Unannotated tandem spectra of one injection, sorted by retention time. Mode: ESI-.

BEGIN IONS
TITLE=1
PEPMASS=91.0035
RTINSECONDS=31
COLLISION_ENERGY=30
44.9981 999
END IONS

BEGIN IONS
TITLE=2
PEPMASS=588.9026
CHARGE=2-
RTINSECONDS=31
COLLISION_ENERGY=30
158.9781 999
428.9169 550
272.9583 514
244.9633 293
274.9566 246
273.9595 175
427.9196 172
160.9755 161
246.9615 161
159.9795 144
426.9182 142
130.9834 140
245.9648 100
360.9414 47
358.9427 35
429.9172 34
390.9367 26
131.9847 25
388.9358 24
132.9801 22
372.9263 21
359.9445 20
END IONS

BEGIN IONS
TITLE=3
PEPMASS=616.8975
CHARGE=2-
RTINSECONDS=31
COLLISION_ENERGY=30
272.9582 999
274.9566 552
273.9595 362
158.9782 266
388.9368 136
386.9377 99
387.9396 59
159.9792 42
160.9756 41
275.9576 21
END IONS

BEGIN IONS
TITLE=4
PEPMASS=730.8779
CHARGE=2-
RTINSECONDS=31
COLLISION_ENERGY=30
272.9581 999
274.9565 384
273.9594 330
158.9781 312
386.9380 208
388.9366 164
387.9386 110
502.9166 92
500.9177 81
501.9191 56
159.9792 44
160.9749 33
275.9585 28
503.9188 26
389.9346 25
END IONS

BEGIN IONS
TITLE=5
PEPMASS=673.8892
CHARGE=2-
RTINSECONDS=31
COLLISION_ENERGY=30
272.9582 999
158.9781 662
273.9595 380
274.9568 290
386.9379 167
159.9794 107
388.9367 102
502.9162 94
500.9186 87
387.9398 82
174.9556 66
501.9215 63
160.9754 62
288.9351 51
503.9190 44
275.9570 37
244.9632 29
389.9388 23
228.9685 21
END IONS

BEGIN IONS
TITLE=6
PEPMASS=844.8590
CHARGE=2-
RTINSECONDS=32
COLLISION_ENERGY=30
272.9582 999
158.9782 330
273.9597 301
386.9379 277
274.9566 247
500.9182 146
388.9366 143
502.9166 133
387.9392 132
501.9193 109
159.9796 44
275.9571 29
160.9753 28
288.9334 25
389.9384 24
503.9159 23
END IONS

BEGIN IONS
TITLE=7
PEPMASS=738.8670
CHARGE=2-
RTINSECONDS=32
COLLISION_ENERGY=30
272.9581 999
158.9782 558
273.9594 343
274.9566 321
288.9359 290
402.9156 231
516.8955 137
386.9382 137
403.9171 94
159.9793 92
388.9362 92
404.9143 85
518.8949 81
387.9388 80
517.8978 79
160.9752 68
500.9174 68
289.9367 56
502.9167 53
174.9559 52
290.9340 47
501.9206 47
END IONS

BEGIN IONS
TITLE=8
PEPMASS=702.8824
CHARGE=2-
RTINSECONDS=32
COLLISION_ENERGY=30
158.9782 999
272.9583 972
274.9565 372
273.9597 314
428.9169 156
159.9794 133
160.9754 114
244.9635 92
426.9174 83
427.9187 74
386.9405 59
388.9371 46
387.9395 41
288.9368 38
174.9564 34
227.3113 28
246.9634 27
245.9646 27
275.9587 26
402.9194 23
429.9212 22
END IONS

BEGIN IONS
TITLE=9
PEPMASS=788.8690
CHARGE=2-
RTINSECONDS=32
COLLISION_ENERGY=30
272.9583 999
158.9782 383
274.9565 374
273.9597 336
386.9378 124
288.9360 95
388.9367 92
502.9172 65
387.9405 63
159.9792 59
160.9753 57
402.9140 53
275.9572 50
244.9642 42
500.9203 41
501.9199 39
174.9556 33
289.9384 24
503.9195 24
389.9375 23
END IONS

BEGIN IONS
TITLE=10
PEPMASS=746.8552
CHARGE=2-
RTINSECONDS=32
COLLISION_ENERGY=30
272.9583 999
288.9357 974
402.9156 604
158.9782 506
274.9568 394
273.9596 333
404.9142 307
403.9172 216
289.9374 173
290.9343 168
174.9560 125
518.8941 114
516.8959 101
159.9796 98
386.9390 97
160.9758 85
388.9377 84
387.9436 64
517.8994 61
418.8902 59
304.9136 48
275.9582 44
END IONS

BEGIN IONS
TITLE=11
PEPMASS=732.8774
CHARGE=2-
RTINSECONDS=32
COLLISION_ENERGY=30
272.9583 999
274.9565 869
158.9782 521
273.9594 480
288.9358 370
388.9368 231
174.9559 198
275.9578 150
386.9380 135
160.9749 118
387.9384 113
502.9192 113
304.9131 112
389.9371 107
159.9796 107
276.9557 97
402.9157 79
289.9378 75
503.9171 66
390.9366 63
504.9201 60
290.9348 55
END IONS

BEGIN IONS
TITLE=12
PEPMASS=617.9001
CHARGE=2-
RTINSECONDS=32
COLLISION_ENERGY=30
272.9583 999
274.9565 742
273.9597 691
288.9358 679
158.9782 572
174.9558 275
275.9580 193
289.9376 165
388.9373 126
159.9794 126
387.9391 89
389.0345 87
389.9368 78
160.9753 75
386.9392 64
304.9134 46
458.8782 37
130.9839 36
442.8943 29
244.9629 29
273.9204 20
END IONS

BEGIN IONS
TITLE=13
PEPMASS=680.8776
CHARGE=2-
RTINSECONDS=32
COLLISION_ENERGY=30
272.9583 999
158.9783 587
288.9359 359
402.9153 314
273.9598 269
386.9392 160
274.9569 157
516.8936 153
159.9801 81
403.9174 73
517.9012 72
174.9561 68
518.8976 66
387.9404 64
500.9187 59
388.9390 51
290.9354 45
160.9764 39
227.3156 36
404.9076 36
501.9190 34
630.8755 33
END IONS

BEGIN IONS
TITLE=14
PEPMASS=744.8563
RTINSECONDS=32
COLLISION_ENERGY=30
288.9357 999
272.9583 787
402.9155 422
158.9782 360
174.9558 96
273.9594 95
289.9372 60
386.9364 48
403.9181 37
516.8976 34
274.9569 34
159.9797 28
244.9653 25
130.9836 24
114.9892 23
418.8932 21
END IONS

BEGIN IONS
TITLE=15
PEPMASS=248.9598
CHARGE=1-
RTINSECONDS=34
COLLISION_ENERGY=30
112.9853 999
END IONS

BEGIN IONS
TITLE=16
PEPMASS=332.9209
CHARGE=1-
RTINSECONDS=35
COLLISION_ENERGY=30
112.9854 999
180.9727 34
END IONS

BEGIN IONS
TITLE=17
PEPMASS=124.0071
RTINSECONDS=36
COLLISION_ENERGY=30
124.0068 999
79.9572 69
END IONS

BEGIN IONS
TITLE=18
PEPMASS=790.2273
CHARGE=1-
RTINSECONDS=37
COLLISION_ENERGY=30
124.0070 999
END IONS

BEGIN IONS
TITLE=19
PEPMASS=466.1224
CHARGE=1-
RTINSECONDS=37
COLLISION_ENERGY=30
124.0071 999
END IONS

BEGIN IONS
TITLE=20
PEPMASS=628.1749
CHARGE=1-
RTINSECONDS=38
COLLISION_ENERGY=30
124.0070 999
END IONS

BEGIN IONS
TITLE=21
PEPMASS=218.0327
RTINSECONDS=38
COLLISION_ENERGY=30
182.0750 999
181.0715 996
131.0457 370
218.0326 219
168.0334 166
199.9632 122
175.0724 100
89.0245 98
124.0077 72
120.0371 69
END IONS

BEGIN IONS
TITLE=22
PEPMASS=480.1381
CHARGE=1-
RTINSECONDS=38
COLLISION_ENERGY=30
124.0070 999
END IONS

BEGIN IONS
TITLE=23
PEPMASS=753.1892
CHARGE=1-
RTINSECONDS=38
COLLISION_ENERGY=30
124.0070 999
END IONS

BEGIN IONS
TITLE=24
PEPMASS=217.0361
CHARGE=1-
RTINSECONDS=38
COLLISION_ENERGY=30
181.0713 999
89.0244 239
59.0137 114
END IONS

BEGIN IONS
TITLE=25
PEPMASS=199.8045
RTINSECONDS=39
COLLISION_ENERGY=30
136.0071 999
80.9650 886
74.0069 428
199.8045 363
120.0123 305
162.8388 152
164.8358 141
112.9370 131
END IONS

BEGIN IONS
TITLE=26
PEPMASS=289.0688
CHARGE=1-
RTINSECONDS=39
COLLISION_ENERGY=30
124.0075 999
245.0891 991
289.0683 799
168.0131 595
253.0925 544
170.0576 389
74.0248 325
73.0407 319
126.0031 317
209.9083 262
72.8922 251
164.0271 250
END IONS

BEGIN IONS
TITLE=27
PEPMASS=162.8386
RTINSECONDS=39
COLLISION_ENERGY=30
162.8387 999
59.0140 7
END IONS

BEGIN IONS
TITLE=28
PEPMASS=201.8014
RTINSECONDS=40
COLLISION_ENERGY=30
201.8017 999
164.8358 642
80.9651 620
136.0072 479
138.0024 410
82.9609 369
74.0069 255
166.8329 206
137.0108 203
76.0026 180
120.0122 150
122.0079 134
114.9328 110
121.0162 49
82.9692 47
75.0106 46
81.9644 45
112.9370 30
87.0450 25
85.0294 23
88.0401 21
171.0771 20
END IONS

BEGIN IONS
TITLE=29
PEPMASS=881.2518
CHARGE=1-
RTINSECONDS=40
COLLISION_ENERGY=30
503.1604 999
539.1370 559
179.0558 197
377.0839 108
323.0978 65
341.1069 53
124.0071 50
504.1644 47
161.0451 42
221.0663 34
101.0239 28
540.1411 22
119.0345 22
END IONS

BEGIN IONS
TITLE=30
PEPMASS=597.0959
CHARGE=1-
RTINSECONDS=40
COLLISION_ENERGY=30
92.9278 999
124.0071 29
END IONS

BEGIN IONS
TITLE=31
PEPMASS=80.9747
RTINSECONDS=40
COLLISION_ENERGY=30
80.9746 999
44.9981 360
END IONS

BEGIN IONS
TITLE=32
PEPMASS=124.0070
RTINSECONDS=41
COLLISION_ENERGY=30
124.0070 999
79.9572 68
END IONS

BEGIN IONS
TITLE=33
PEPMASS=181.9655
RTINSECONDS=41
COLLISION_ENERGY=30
124.0071 999
138.0671 61
89.0243 46
181.9657 34
101.0241 32
59.0137 28
END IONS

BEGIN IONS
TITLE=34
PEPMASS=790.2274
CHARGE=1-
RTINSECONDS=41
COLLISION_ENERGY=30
124.0070 999
166.0174 41
286.0594 25
END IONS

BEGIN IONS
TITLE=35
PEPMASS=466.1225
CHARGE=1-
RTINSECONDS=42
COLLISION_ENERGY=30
124.0071 999
308.0991 21
END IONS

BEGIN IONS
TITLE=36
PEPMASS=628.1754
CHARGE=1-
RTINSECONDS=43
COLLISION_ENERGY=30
124.0071 999
END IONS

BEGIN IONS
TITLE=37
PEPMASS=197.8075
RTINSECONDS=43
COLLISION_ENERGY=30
197.8075 999
162.8388 625
160.8418 235
END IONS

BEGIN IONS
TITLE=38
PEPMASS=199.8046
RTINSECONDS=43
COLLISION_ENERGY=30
136.0071 999
80.9650 863
199.8046 796
74.0068 372
162.8388 340
164.8358 317
120.0122 294
112.9370 111
END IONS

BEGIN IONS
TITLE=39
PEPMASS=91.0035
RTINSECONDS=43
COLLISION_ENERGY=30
44.9981 999
END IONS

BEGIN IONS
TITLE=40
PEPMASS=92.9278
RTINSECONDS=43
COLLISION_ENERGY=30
92.9278 999
47.0024 5
44.9981 5
END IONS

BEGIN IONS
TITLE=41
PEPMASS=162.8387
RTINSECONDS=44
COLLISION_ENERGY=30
162.8387 999
73.0294 10
59.0137 7
119.0344 6
94.9250 5
119.0500 5
END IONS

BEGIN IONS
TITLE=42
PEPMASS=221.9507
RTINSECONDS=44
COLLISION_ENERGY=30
134.9189 999
221.9507 478
157.9891 123
112.0014 45
176.8368 25
204.9241 24
END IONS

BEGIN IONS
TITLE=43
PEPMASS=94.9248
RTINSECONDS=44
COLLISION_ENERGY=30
94.9249 999
94.9807 112
95.0248 19
END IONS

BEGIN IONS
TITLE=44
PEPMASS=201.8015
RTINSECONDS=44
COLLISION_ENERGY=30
201.8016 999
164.8357 600
80.9650 473
136.0070 374
138.0022 313
82.9608 302
74.0068 211
166.8328 190
137.0108 151
76.0026 133
120.0123 127
122.0077 102
114.9327 83
75.0103 38
81.9645 37
121.0158 35
112.9369 24
145.0616 12
END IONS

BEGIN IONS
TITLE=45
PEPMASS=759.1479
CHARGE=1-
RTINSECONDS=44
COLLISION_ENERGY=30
92.9277 999
END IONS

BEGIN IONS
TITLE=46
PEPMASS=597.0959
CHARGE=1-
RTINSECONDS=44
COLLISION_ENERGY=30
92.9278 999
END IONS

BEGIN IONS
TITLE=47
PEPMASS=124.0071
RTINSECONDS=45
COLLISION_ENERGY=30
124.0070 999
79.9572 70
END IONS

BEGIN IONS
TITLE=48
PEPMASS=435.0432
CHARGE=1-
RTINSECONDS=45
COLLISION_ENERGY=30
92.9278 999
124.0070 30
END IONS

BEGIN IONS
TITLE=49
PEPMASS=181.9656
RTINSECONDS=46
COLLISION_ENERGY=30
124.0071 999
181.9656 36
END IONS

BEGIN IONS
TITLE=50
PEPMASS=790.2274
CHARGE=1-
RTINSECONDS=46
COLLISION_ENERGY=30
124.0070 999
END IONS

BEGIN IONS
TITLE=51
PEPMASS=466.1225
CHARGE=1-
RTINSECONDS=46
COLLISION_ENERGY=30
124.0071 999
END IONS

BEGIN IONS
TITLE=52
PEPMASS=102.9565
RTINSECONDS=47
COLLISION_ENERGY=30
59.0137 999
102.9566 56
44.9981 31
END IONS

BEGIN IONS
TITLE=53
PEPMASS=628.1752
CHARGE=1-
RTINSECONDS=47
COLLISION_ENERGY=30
124.0071 999
END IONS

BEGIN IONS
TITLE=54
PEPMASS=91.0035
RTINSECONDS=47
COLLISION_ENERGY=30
44.9981 999
END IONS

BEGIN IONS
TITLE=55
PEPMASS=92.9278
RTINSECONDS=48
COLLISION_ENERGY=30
92.9279 999
47.0024 21
44.9982 10
END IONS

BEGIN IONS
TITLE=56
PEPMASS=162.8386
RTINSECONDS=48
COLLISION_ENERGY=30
162.8387 999
89.0240 16
104.0352 14
59.0136 14
94.9250 10
71.0137 8
119.0503 7
105.0190 6
END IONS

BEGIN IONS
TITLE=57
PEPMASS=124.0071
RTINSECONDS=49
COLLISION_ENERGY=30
124.0070 999
79.9572 67
END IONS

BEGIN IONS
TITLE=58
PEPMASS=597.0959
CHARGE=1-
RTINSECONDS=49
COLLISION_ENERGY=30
92.9278 999
END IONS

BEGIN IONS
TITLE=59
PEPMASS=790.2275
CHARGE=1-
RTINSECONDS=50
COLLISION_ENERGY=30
124.0071 999
END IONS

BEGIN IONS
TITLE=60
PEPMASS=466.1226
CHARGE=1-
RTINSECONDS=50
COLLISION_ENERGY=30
124.0071 999
END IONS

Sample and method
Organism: Mus musculus
Instrument: Thermo Orbitrap Exploris 120
Treatment: sodium fluoride (gavage)
Time: 8 weeks
Extract: 80% methanol-water
Material: ileal contents
Strain: C57BL/6J
Dose: 24 mg/kg
Study: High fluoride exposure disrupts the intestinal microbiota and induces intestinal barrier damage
